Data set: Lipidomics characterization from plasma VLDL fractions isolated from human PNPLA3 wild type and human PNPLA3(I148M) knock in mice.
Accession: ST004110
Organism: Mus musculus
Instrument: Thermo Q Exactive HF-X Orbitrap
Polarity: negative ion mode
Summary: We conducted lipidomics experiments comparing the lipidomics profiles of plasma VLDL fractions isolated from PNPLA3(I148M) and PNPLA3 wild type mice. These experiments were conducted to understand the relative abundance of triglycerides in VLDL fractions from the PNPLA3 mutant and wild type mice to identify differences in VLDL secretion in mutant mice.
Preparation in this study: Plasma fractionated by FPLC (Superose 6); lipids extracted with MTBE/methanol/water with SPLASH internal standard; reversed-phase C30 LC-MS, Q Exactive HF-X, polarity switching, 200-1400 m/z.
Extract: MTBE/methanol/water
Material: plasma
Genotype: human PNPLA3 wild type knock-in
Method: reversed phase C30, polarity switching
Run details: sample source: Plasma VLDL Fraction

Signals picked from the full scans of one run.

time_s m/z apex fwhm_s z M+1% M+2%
1088 207.9309 9.2e4 17 - - -
1089 551.5410 8.6e4 27 - - -
1090 698.6323 9.2e4 3 - - -
1090 248.8265 9.1e4 10 - - -
1090 550.9450 6.1e4 7 - - -
1092 734.5929 2.1e5 6 - - -
1092 540.8578 9.9e4 88 - - -
1093 224.8654 1.4e5 12 - - -
1093 264.9344 9.8e4 28 - - -
1093 483.4427 8.9e4 33 - - -
1093 372.1270 7.1e4 16 - - -
1093 719.5870 6.6e4 29 - - -
1093 301.5255 6.3e4 18 - - -
1093 472.9359 6.8e4 4 - - -
1094 224.8619 1.3e5 7 - - -
1094 840.9460 1.0e5 79 - - -
1094 249.0146 1.0e5 11 - - -
1095 238.0079 9.4e4 18 - - -
1095 736.5858 7.4e4 5 - - -
1095 239.9027 6.9e4 11 - - -
1095 247.9837 6.5e4 10 - - -
1096 292.0901 8.7e4 15 - - -
1096 624.8585 7.1e4 4 - - -
1097 582.9089 6.8e4 5 - - -
1097 540.5083 6.3e4 15 - - -
1098 656.8861 7.3e4 11 - - -
1100 248.8278 1.1e5 23 - - -
1100 327.0929 6.8e4 7 - - -
1100 457.1671 7.8e4 28 - - -
1100 550.9450 7.6e4 12 - - -
1100 427.1563 6.8e4 18 - - -
1101 927.6802 2.1e5 9 1 62 -
1101 250.1590 1.1e5 99 - - -
1101 731.6226 8.6e4 23 - - -
1101 244.1065 7.5e4 15 - - -
1101 303.1315 6.6e4 7 - - -
1102 248.9066 2.6e5 5 - - -
1102 249.1170 9.9e4 32 - - -
1102 482.9576 8.3e4 57 - - -
1102 652.8290 7.9e4 5 - - -
1102 208.0725 7.3e4 20 - - -
1103 248.7292 1.3e5 6 - - -
1104 484.9546 7.7e4 33 - - -
1105 709.6471 9.0e4 11 - - -
1105 313.0466 8.8e4 51 - - -
1106 249.0096 1.5e5 4 - - -
1106 414.1247 9.8e4 35 - - -
1106 243.1028 7.5e4 7 - - -
1106 371.1685 7.0e4 10 - - -
1107 467.9482 8.0e4 25 - - -
1108 567.5362 8.3e4 21 - - -
1108 231.0485 8.2e4 20 - - -
1108 331.1133 8.0e4 7 - - -
1108 375.1641 6.4e4 6 - - -
1108 536.8637 7.4e4 30 - - -
1108 624.8594 6.6e4 11 - - -
1109 1079.8584 1.6e5 6 1 67 -
1109 991.9023 1.2e5 4 - - -
1109 455.4116 6.4e4 15 - - -
1110 224.8622 1.5e5 12 - - -
1110 300.1320 6.1e4 8 - - -
1111 225.8970 9.9e4 33 - - -
1112 358.0866 8.5e4 99 - - -
1112 399.9600 8.0e4 22 - - -
1112 372.1271 7.8e4 34 - - -
1112 472.9361 7.6e4 25 - - -
1112 521.9144 7.0e4 9 - - -
1113 231.1101 1.3e5 83 - - -
1113 344.0908 8.1e4 37 - - -
1113 397.3691 6.0e4 6 - - -
1114 247.7959 1.0e5 21 - - -
1114 554.8739 9.6e4 30 - - -
1114 550.9445 6.9e4 11 - - -
1114 304.9147 6.5e4 7 - - -
1115 495.4788 1.9e5 83 - - -
1115 690.9552 9.9e4 62 - - -
1115 385.1345 7.6e4 17 - - -
1115 300.9762 6.9e4 10 - - -
1115 375.1641 6.7e4 9 - - -
1115 399.1503 6.3e4 12 - - -
1116 348.8698 2.5e5 6 - - -
1116 317.9655 9.9e4 11 - - -
1116 273.1204 8.1e4 20 - - -
1117 266.9103 1.3e5 61 - - -
1117 264.9343 1.0e5 21 - - -
1117 208.0495 6.6e4 11 - - -
1118 483.4426 7.6e4 15 - - -
1118 257.1256 7.4e4 6 - - -
1119 353.9546 1.4e5 55 - - -
1119 748.6094 1.3e5 9 1 52 -
1119 276.1037 8.6e4 8 - - -
1120 680.6211 2.9e5 5 1 42 -
1120 238.9319 9.8e4 22 - - -
1120 496.4825 8.8e4 48 - - -
1120 262.1236 6.6e4 9 - - -
1122 249.0097 1.4e5 10 - - -
1122 709.6472 9.4e4 34 - - -
1123 243.1028 7.8e4 10 - - -
1123 484.9551 7.8e4 4 - - -
1123 482.4664 7.4e4 8 - - -
1123 208.0725 6.1e4 11 - - -
1124 248.9448 3.0e5 13 - - -
1124 509.4942 1.9e5 94 - - -
1124 511.4737 1.2e5 26 - - -
1124 642.8068 6.5e4 8 - - -
1125 285.9674 7.9e4 18 - - -
1126 762.6023 1.0e5 63 - - -
1126 248.7295 9.7e4 6 - - -
1126 385.9391 8.7e4 24 - - -
1126 920.9528 8.1e4 13 - - -
1126 582.8820 7.0e4 22 - - -
1127 362.9414 9.7e4 20 - - -
1127 314.1089 8.4e4 17 - - -
1127 249.2146 7.4e4 9 - - -
1127 342.0533 6.3e4 12 - - -
1128 285.9092 8.9e4 51 - - -
1128 238.0077 7.6e4 7 - - -
1128 582.9087 6.4e4 9 - - -
1129 427.1559 8.1e4 10 - - -
1129 624.8603 7.8e4 17 - - -
1129 536.8636 7.7e4 23 - - -
1129 346.9972 7.4e4 17 - - -
1129 241.0947 7.0e4 21 - - -
1129 500.4394 6.9e4 13 - - -
1129 239.9027 7.0e4 16 - - -
1130 216.1178 9.9e4 133 - - -
1131 719.5872 7.8e4 42 - - -
1131 731.6239 6.6e4 7 - - -
1132 539.5050 1.3e5 64 - - -
1132 249.1200 1.0e5 20 - - -
1134 457.1668 7.5e4 28 - - -
1135 439.8889 9.3e4 20 - - -
1135 772.9579 9.2e4 34 - - -
1135 245.9889 6.3e4 7 - - -
1136 694.6359 1.1e5 4 - - -
1137 249.0233 1.8e5 46 - - -
1137 362.8758 1.2e5 13 - - -
1137 399.9600 9.9e4 17 - - -
1137 560.8761 9.8e4 8 - - -
1137 743.5948 8.0e4 14 - - -
1137 736.5854 7.8e4 18 - - -
1137 840.9455 7.5e4 16 - - -
1137 414.1248 7.1e4 7 - - -
1138 554.8738 9.7e4 17 - - -
1139 224.8621 1.4e5 15 - - -
1139 374.9070 9.2e4 37 - - -
1139 483.4423 7.2e4 7 - - -
1139 249.1168 1.0e5 19 - - -
1139 264.9343 9.2e4 13 - - -
1140 203.0206 7.9e4 14 - - -
1141 758.9419 7.7e4 13 - - -
1141 208.0726 6.9e4 12 - - -
1142 838.9481 1.5e5 56 - - -
1142 292.0903 9.8e4 44 - - -
1142 472.9358 7.9e4 15 - - -
1142 300.9758 7.8e4 6 - - -
1142 534.9310 6.8e4 12 - - -
1142 482.9574 6.0e4 7 - - -
1143 278.1110 1.0e5 37 - - -
1143 656.8858 6.3e4 9 - - -
1144 231.0483 8.9e4 53 - - -
1144 543.0275 8.1e4 7 - - -
1144 244.1066 7.6e4 36 - - -
1144 513.4514 7.1e4 18 - - -
1144 276.1038 7.0e4 17 - - -
1144 323.0360 6.3e4 7 - - -
1145 840.9457 1.3e5 16 - - -
1145 610.8427 8.2e4 30 - - -
1145 639.5924 7.2e4 12 - - -
1145 624.8599 7.0e4 8 - - -
1145 307.1091 6.4e4 9 - - -
1145 514.9212 6.2e4 12 - - -
1146 248.7292 9.9e4 6 - - -
1146 301.5262 6.8e4 30 - - -
1147 224.8654 1.7e5 29 - - -
1147 654.8259 1.2e5 11 - - -
1147 556.5010 9.8e4 35 - - -
1147 514.8938 8.4e4 19 - - -
1147 684.6068 7.1e4 3 - - -
1147 343.1741 6.9e4 4 - - -
1147 483.4423 6.9e4 7 - - -
1148 701.5849 9.7e4 126 - - -
1148 250.9643 9.0e4 17 - - -
1148 582.8820 6.7e4 7 - - -
1148 756.9452 1.3e5 56 - - -
1148 510.4977 9.7e4 22 - - -
1148 294.1793 7.0e4 14 - - -
1149 798.6070 1.1e5 98 - - -
1149 317.9656 1.1e5 58 - - -
1149 236.1055 7.9e4 7 - - -
1149 207.9309 7.3e4 18 - - -
1149 640.8111 6.9e4 8 - - -
1150 227.9817 7.4e4 10 - - -
1151 367.9070 8.9e4 10 - - -
1152 346.9975 8.2e4 10 - - -
1152 498.7845 7.9e4 5 - - -
1152 314.1092 6.4e4 8 - - -
1152 506.8712 5.9e4 12 - - -
1153 372.1270 7.7e4 8 - - -
1154 258.9163 1.1e5 5 - - -
1154 595.5679 9.7e4 15 - - -
1155 238.0075 8.8e4 12 - - -
1155 455.4108 8.2e4 5 - - -
1155 582.9087 6.2e4 7 - - -
1155 273.1205 1.0e5 28 - - -
1155 425.4003 9.2e4 11 - - -
1156 656.8226 7.3e4 4 - - -
1156 467.9479 7.1e4 17 - - -
1157 253.0891 7.7e4 8 - - -
1158 610.8429 7.1e4 13 - - -
1159 229.1078 6.3e4 29 - - -
1160 248.9493 2.6e5 55 - - -
1160 249.0396 1.1e5 5 - - -
1160 743.5961 6.0e4 7 - - -
1161 203.0205 8.0e4 31 - - -
1162 313.0466 7.3e4 9 - - -
1163 385.9391 9.2e4 16 - - -
1163 248.8287 1.2e5 35 - - -
1163 294.1792 7.6e4 7 - - -
1163 342.0536 7.2e4 16 - - -
1163 213.0990 6.8e4 13 - - -
1163 427.1563 6.7e4 15 - - -
1164 236.1056 7.2e4 7 - - -
1165 244.1066 7.8e4 20 - - -
1167 362.9411 9.1e4 18 - - -
1167 219.0983 9.1e4 27 - - -
1167 374.9068 7.0e4 12 - - -
1167 301.5280 6.8e4 12 - - -
1168 567.5366 1.1e5 78 - - -
1168 484.9549 8.2e4 39 - - -
1168 467.9484 6.5e4 14 - - -
1169 300.0816 1.1e5 39 - - -
1169 208.0725 6.7e4 12 - - -
1170 656.8219 8.2e4 10 - - -
1171 743.5964 7.9e4 11 - - -
1172 348.8698 2.5e5 15 - - -
1174 247.7960 8.4e4 40 - - -
1175 313.0466 1.1e5 34 - - -
1175 249.2142 8.9e4 11 - - -
1175 457.1671 7.2e4 9 - - -
1176 535.9354 7.3e4 19 - - -
1177 300.9760 8.1e4 7 - - -
1177 428.1019 7.8e4 18 - - -
1177 719.5861 7.5e4 4 - - -
1178 386.1298 9.1e4 77 - - -
1178 425.4006 8.4e4 19 - - -
1178 623.5990 6.9e4 7 - - -
1178 276.1038 6.1e4 8 - - -
1179 762.6021 1.1e5 61 - - -
1179 654.8255 9.3e4 32 - - -
1179 225.8969 8.7e4 25 - - -
1179 314.1089 7.6e4 20 - - -
1179 588.8353 6.7e4 5 - - -
1179 500.9054 6.6e4 5 - - -
1179 550.9448 6.3e4 7 - - -
1180 232.9318 1.3e5 65 - - -
1180 262.9895 9.3e4 15 - - -
1180 427.1563 9.0e4 13 - - -
1181 266.9103 9.2e4 23 - - -
1181 249.1165 9.0e4 36 - - -
1182 384.9486 1.7e5 87 - - -
1182 362.9415 9.2e4 29 - - -
1182 371.1687 7.6e4 11 - - -
1183 840.9456 8.9e4 16 - - -
1183 511.4735 8.3e4 4 - - -
1183 525.4706 6.2e4 8 - - -
1184 346.8721 3.0e5 15 - - -
1184 331.1127 7.4e4 9 - - -
1185 709.6474 1.0e5 27 - - -
1185 756.9457 9.4e4 38 - - -
1185 258.9164 9.2e4 12 - - -
1185 510.4975 6.9e4 10 - - -
1185 228.9820 6.4e4 3 - - -
1185 624.8607 6.3e4 16 - - -
1185 471.1467 6.2e4 7 - - -
1186 736.5859 9.5e4 23 - - -
1186 374.9070 9.1e4 5 - - -
1186 439.8890 7.7e4 5 - - -
1186 245.9889 7.3e4 15 - - -
1187 523.5098 1.7e5 68 - - -
1187 458.8949 8.6e4 12 - - -
1188 248.8299 1.1e5 12 - - -
1188 300.0815 1.0e5 23 - - -
1188 356.9011 6.7e4 11 - - -
1188 221.1541 6.1e4 5 - - -
1189 285.9672 7.4e4 12 - - -
1190 273.1205 1.1e5 76 - - -
1190 278.1109 1.1e5 14 - - -
1190 257.1254 9.8e4 28 - - -
1190 579.5725 9.2e4 31 - - -
1190 301.5268 8.0e4 26 - - -
1190 524.5133 7.9e4 23 - - -
1190 457.1671 7.7e4 10 - - -
1190 219.0984 7.6e4 5 - - -
1190 594.9634 6.4e4 7 - - -
1191 331.1129 9.4e4 6 - - -
1192 656.8853 1.1e5 5 - - -
1193 244.1066 7.0e4 15 - - -
1193 710.6509 6.8e4 8 - - -
1193 510.4974 6.3e4 8 - - -
1193 483.4425 9.3e4 24 - - -
1193 514.8935 6.6e4 12 - - -
1194 442.8947 6.0e4 11 - - -
1195 342.0533 6.4e4 21 - - -
1195 494.8525 6.1e4 16 - - -
1196 538.9268 6.9e4 15 - - -
1196 854.9621 6.7e4 6 - - -
1197 538.5294 8.7e4 21 - - -
1197 243.1028 7.9e4 7 - - -
1197 455.4111 7.8e4 17 - - -
1199 510.8829 8.4e4 5 - - -
1199 427.1561 7.0e4 5 - - -
1200 399.9598 9.6e4 9 - - -
1200 400.1083 7.3e4 12 - - -
1200 385.1349 7.1e4 8 - - -
1200 248.9494 2.6e5 11 - - -
1200 249.1165 1.0e5 49 - - -
1200 238.0077 1.0e5 13 - - -
1200 793.6296 8.4e4 13 - - -
1200 266.9104 8.3e4 18 - - -
1200 667.6240 7.0e4 11 - - -
1200 204.9699 7.0e4 12 - - -
1201 229.1081 9.3e4 10 - - -
1201 458.8946 9.2e4 12 - - -
1201 552.5446 8.6e4 23 - - -
1201 586.8382 6.5e4 9 - - -
1202 248.8283 1.2e5 36 - - -
1202 341.1081 7.5e4 11 - - -
1203 537.5258 1.8e5 63 - - -
1203 224.8642 1.7e5 25 - - -
1203 500.4391 1.1e5 17 - - -
1203 262.9893 1.1e5 4 - - -
1203 763.6056 7.7e4 6 - - -
1203 457.3890 6.9e4 14 - - -
1203 212.9104 6.8e4 6 - - -
1203 207.9308 6.3e4 12 - - -
1204 243.0603 1.3e5 69 - - -
1204 362.8760 1.2e5 11 - - -
1204 472.9358 9.5e4 39 - - -
1204 536.9291 8.5e4 41 - - -
1204 535.9346 6.4e4 8 - - -
1205 514.8935 8.7e4 11 - - -
1205 208.0725 7.4e4 7 - - -
1206 264.9343 1.1e5 61 - - -
1206 249.2142 1.0e5 19 - - -
1206 250.9643 9.4e4 17 - - -
1207 348.8699 2.7e5 29 - - -
1207 258.9164 1.2e5 15 - - -
1207 498.7848 1.1e5 15 - - -
1207 285.9674 7.4e4 7 - - -
1207 248.7294 1.2e5 19 - - -
1207 243.1028 8.1e4 8 - - -
1207 456.8978 5.9e4 6 - - -
1208 262.0751 1.2e5 32 - - -
1210 466.9446 8.2e4 11 - - -
1210 269.1402 7.9e4 10 - - -
1211 743.5955 8.8e4 28 - - -
1211 508.8941 8.1e4 37 - - -
1211 239.0738 6.2e4 7 - - -
1212 595.5681 1.2e5 80 - - -
1212 538.9264 8.6e4 24 - - -
1213 247.7959 8.2e4 21 - - -
1214 241.0946 1.0e5 70 - - -
1214 225.8970 8.6e4 14 - - -
1214 212.9878 7.7e4 20 - - -
1214 367.9070 8.7e4 17 - - -
1214 654.8263 8.4e4 17 - - -
1214 213.0991 7.0e4 9 - - -
1215 224.8653 1.5e5 8 - - -
1215 342.0533 7.8e4 4 - - -
1216 257.1254 7.9e4 11 - - -
1216 710.6514 6.5e4 12 - - -
1217 262.1238 6.6e4 5 - - -
1218 258.1214 1.0e5 13 - - -
1219 314.1089 9.9e4 23 - - -
1219 568.8920 9.8e4 40 - - -
1219 586.8373 9.7e4 5 - - -
1220 534.9300 8.3e4 6 - - -
1220 292.0904 8.0e4 31 - - -
1221 574.8846 1.1e5 18 - - -
1221 514.8936 7.5e4 5 - - -
1221 542.8550 6.7e4 7 - - -
1221 511.4738 9.2e4 6 - - -
1221 300.9761 8.8e4 10 - - -
1221 344.0908 7.8e4 18 - - -
1221 654.8255 7.7e4 7 - - -
1221 327.0926 7.0e4 7 - - -
1221 492.8562 6.9e4 5 - - -
1222 594.9639 7.6e4 13 - - -
1222 385.1347 7.3e4 16 - - -
1224 342.0533 7.9e4 6 - - -
1225 736.5853 1.0e5 31 - - -
1225 588.8350 9.7e4 24 - - -
1226 248.9493 2.5e5 44 - - -
1226 498.7845 1.3e5 8 - - -
1226 743.5957 9.0e4 12 - - -
1227 556.8720 1.1e5 23 - - -
1227 212.9106 1.0e5 31 - - -
1227 301.5250 6.7e4 4 - - -
1228 490.8586 8.4e4 9 - - -
